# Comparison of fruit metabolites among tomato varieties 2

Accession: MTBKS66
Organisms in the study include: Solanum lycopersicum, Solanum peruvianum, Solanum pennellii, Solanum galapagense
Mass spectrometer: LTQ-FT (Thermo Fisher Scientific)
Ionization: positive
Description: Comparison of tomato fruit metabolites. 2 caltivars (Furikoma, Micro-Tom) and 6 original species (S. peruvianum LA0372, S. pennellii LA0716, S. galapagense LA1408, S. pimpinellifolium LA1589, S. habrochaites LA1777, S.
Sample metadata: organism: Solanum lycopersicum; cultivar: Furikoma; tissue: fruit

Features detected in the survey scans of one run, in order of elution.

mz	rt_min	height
541.281	15.20	1.5e4
391.284	15.20	9.9e3
1124.679	15.24	7.4e3
1139.648	15.24	6.5e3
1101.728	15.24	4.5e3
235.154	15.24	2.8e3
142.098	15.31	3.3e4
199.029	15.31	8.3e3
415.197	15.31	6.8e3
818.395	15.31	5.5e3
207.159	15.34	1.3e4
142.097	15.38	3.6e4
198.185	15.38	1.6e4
818.913	15.38	1.5e4
143.118	15.38	1.4e4
540.604	15.38	9.4e3
811.375	15.38	6.5e3
239.212	15.41	1.0e4
810.446	15.41	6.2e3
391.284	15.45	1.3e4
176.013	15.45	4.3e3
249.206	15.48	3.1e4
199.029	15.48	8.4e3
609.239	15.48	5.9e3
284.207	15.55	1.9e4
308.000	15.55	1.0e4
377.036	15.55	6.6e3
376.043	15.58	2.4e4
810.932	15.58	1.0e4
376.046	15.58	7.7e3
198.185	15.62	1.7e4
195.088	15.62	1.3e4
540.620	15.65	4.5e3
142.098	15.68	3.2e4
541.281	15.68	1.2e4
378.045	15.75	5.1e3
224.186	15.78	1.3e4
235.178	15.82	1.8e4
199.029	15.85	1.1e4
1101.661	15.85	8.6e3
